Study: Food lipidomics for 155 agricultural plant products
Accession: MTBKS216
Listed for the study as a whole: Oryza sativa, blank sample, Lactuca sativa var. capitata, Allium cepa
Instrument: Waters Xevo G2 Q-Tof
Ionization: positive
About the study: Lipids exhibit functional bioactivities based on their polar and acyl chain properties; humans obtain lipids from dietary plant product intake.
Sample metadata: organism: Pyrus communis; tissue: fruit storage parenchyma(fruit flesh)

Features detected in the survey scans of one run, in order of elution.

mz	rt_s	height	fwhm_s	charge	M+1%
150.024	76	3.8e2	2	-	-
199.172	76	5.4e2	2	-	-
251.129	76	4.7e2	4	-	-
317.291	76	2.8e2	2	-	-
200.200	76	2.8e2	4	-	-
316.316	76	2.5e2	3	-	-
199.166	77	3.7e2	2	-	-
129.102	77	3.7e2	3	-	-
167.037	77	3.4e2	3	-	-
317.285	77	2.8e2	3	-	-
183.140	77	2.7e2	2	-	-
206.089	77	2.5e2	4	-	-
150.030	77	8.0e2	1	-	-
191.073	78	4.7e2	5	-	-
137.103	78	2.9e2	3	-	-
182.985	78	2.9e2	2	-	-
188.957	78	7.2e2	3	-	-
197.001	79	5.9e2	5	-	-
211.109	79	2.5e2	2	-	-
281.170	79	3.1e2	2	-	-
280.164	79	3.1e2	5	-	-
155.975	79	2.9e2	2	-	-
150.028	80	5.5e2	2	-	-
149.926	80	5.0e2	3	-	-
251.133	80	2.3e2	3	-	-
170.129	80	6.3e2	3	-	-
280.158	80	3.4e2	1	-	-
266.139	80	2.8e2	1	-	-
227.193	80	2.5e2	1	-	-
114.092	80	2.3e2	3	-	-
171.150	81	6.4e2	7	-	-
128.106	81	2.5e2	3	-	-
151.118	81	5.2e2	1	-	-
219.112	81	5.1e2	1	-	-
213.185	82	5.3e2	1	-	-
155.972	82	2.7e2	2	-	-
169.135	82	2.4e2	1	-	-
251.181	83	2.8e2	2	-	-
316.324	83	5.3e2	4	-	-
301.223	85	3.5e2	3	-	-
199.171	86	5.6e2	2	-	-
144.984	86	2.4e2	2	-	-
190.956	86	7.0e2	3	-	-
149.024	87	3.9e2	1	-	-
170.128	87	6.6e2	3	-	-
182.985	87	2.6e2	7	-	-
217.106	87	3.4e2	2	-	-
190.961	88	7.1e2	4	-	-
171.146	88	5.4e2	3	-	-
301.213	88	2.8e2	2	-	-
227.200	88	2.3e2	2	-	-
139.123	89	2.6e2	1	-	-
188.958	89	8.4e2	11	-	-
183.147	89	2.4e2	1	-	-
129.097	90	3.4e2	1	-	-
241.207	90	3.4e2	2	-	-
171.150	91	6.5e2	1	-	-
301.214	91	2.5e2	2	-	-
182.981	92	2.9e2	2	-	-
149.024	93	4.0e2	8	-	-
279.092	93	2.9e2	2	-	-
171.148	95	7.1e2	3	-	-
241.196	95	4.9e2	1	-	-
170.129	96	4.6e2	3	-	-
169.122	96	2.9e2	3	-	-
199.169	96	4.8e2	2	-	-
155.973	96	2.7e2	4	-	-
182.986	97	4.2e2	2	-	-
301.213	97	3.7e2	5	-	-
155.119	98	4.3e2	3	-	-
149.925	98	3.8e2	2	-	-
128.103	98	3.3e2	3	-	-
167.029	98	4.0e2	2	-	-
520.349	98	3.3e2	2	-	-
197.000	98	6.4e2	6	-	-
144.981	98	2.8e2	7	-	-
391.278	99	2.5e2	2	-	-
182.981	99	2.3e2	1	-	-
190.959	100	6.9e2	4	-	-
171.140	100	7.9e2	2	-	-
128.107	100	3.1e2	1	-	-
301.207	100	2.3e2	2	-	-
158.154	100	2.3e2	4	-	-
342.298	102	3.4e2	5	-	-
128.106	102	5.7e2	1	-	-
189.963	102	2.4e2	3	-	-
279.163	103	4.3e2	2	-	-
197.005	103	3.6e2	2	-	-
141.096	103	3.5e2	2	-	-
302.307	103	4.0e2	3	-	-
538.344	103	4.2e2	4	-	-
171.153	104	4.4e2	2	-	-
149.021	104	4.1e2	3	-	-
300.291	104	2.4e2	4	-	-
196.998	104	4.7e2	2	-	-
326.373	104	3.7e2	4	-	-
300.297	104	2.7e2	2	-	-
170.129	104	5.4e2	8	-	-
182.986	105	2.5e2	2	-	-
128.107	105	3.7e2	2	-	-
169.134	105	3.7e2	3	-	-
326.380	105	3.7e2	4	-	-
301.221	106	3.2e2	3	-	-
227.203	106	2.4e2	3	-	-
149.024	107	3.3e2	2	-	-
129.102	108	3.5e2	2	-	-
548.380	108	7.0e2	2	-	-
574.363	108	6.6e2	4	-	-
174.128	108	3.9e2	3	-	-
215.021	109	5.0e2	3	-	-
199.171	109	4.5e2	2	-	-
171.150	109	7.4e2	2	-	-
147.931	109	7.3e2	8	-	-
519.347	109	4.4e2	4	-	-
560.348	109	4.0e2	3	-	-
620.414	110	2.4e2	5	-	-
255.227	110	2.7e2	3	-	-
139.048	110	2.4e2	2	-	-
170.134	111	2.4e2	2	-	-
228.234	111	2.5e2	3	-	-
129.100	112	2.3e2	3	-	-
301.210	113	3.0e2	2	-	-
301.219	113	3.7e2	5	-	-
144.983	113	2.4e2	4	-	-
190.958	113	8.1e2	5	-	-
149.021	113	3.8e2	3	-	-
496.342	114	7.2e2	2	-	-
169.135	115	4.0e2	4	-	-
363.309	115	5.7e2	2	-	-
170.126	115	4.1e2	3	-	-
498.342	115	2.5e2	3	-	-
199.165	116	2.6e2	2	-	-
128.108	116	2.3e2	3	-	-
190.960	117	7.3e2	3	-	-
151.114	117	3.6e2	3	-	-
142.124	117	2.4e2	2	-	-
171.151	118	4.8e2	3	-	-
147.931	118	7.5e2	7	-	-
289.271	118	2.5e2	2	-	-
149.021	119	6.9e2	2	-	-
199.169	119	6.2e2	3	1	9
144.977	119	3.2e2	1	-	-
301.210	119	3.8e2	1	-	-
275.258	119	3.3e2	2	-	-
125.106	120	4.2e2	1	-	-
169.131	120	3.6e2	1	-	-
151.125	121	4.7e2	1	-	-
197.003	121	3.5e2	4	-	-
111.116	121	2.9e2	2	-	-
281.243	121	5.3e2	2	-	-
688.491	121	2.6e2	1	-	-
156.136	122	3.6e2	2	-	-
171.145	123	3.8e2	2	-	-
522.357	123	2.9e2	4	-	-
207.158	123	2.6e2	3	-	-
171.149	123	5.9e2	7	-	-
169.133	123	3.3e2	3	-	-
300.290	124	3.0e2	2	-	-
147.931	125	8.2e2	5	-	-
170.132	125	5.7e2	5	-	-
144.985	125	4.0e2	2	-	-
142.125	125	3.0e2	2	-	-
285.217	125	2.6e2	3	-	-
674.442	125	4.8e2	2	-	-
391.275	125	4.2e2	1	-	-
128.106	126	2.5e2	3	-	-
674.430	127	4.5e2	2	-	-
301.215	127	3.5e2	4	-	-
370.329	127	3.1e2	2	-	-
196.998	127	2.9e2	4	-	-
283.272	128	4.9e2	3	-	-
182.984	128	3.0e2	3	-	-
312.366	128	2.6e2	6	-	-
688.491	129	2.5e2	4	-	-
151.119	129	3.1e2	3	-	-
147.935	130	5.9e2	6	-	-
691.246	130	3.9e2	4	-	-
383.312	130	3.5e2	4	-	-
285.216	130	3.4e2	4	-	-
589.349	130	2.6e2	3	-	-
171.107	130	2.3e2	4	-	-
658.279	130	2.3e2	4	-	-
190.954	131	4.8e2	3	-	-
656.288	131	2.3e2	4	-	-
656.276	131	3.8e2	6	-	-
693.242	131	3.5e2	5	-	-
710.479	132	2.6e2	9	-	-
195.119	132	2.5e2	3	-	-
282.280	133	2.8e2	4	-	-
300.294	133	2.3e2	4	-	-
184.078	134	3.3e2	4	-	-
171.154	135	4.3e2	9	-	-
171.144	135	3.7e2	4	-	-
263.233	136	6.8e2	6	-	-
650.433	136	2.6e2	8	-	-
149.928	137	4.0e2	5	-	-
128.105	137	3.7e2	5	-	-
149.023	137	2.9e2	8	-	-
185.118	138	6.8e2	3	-	-
355.287	138	5.0e2	5	-	-
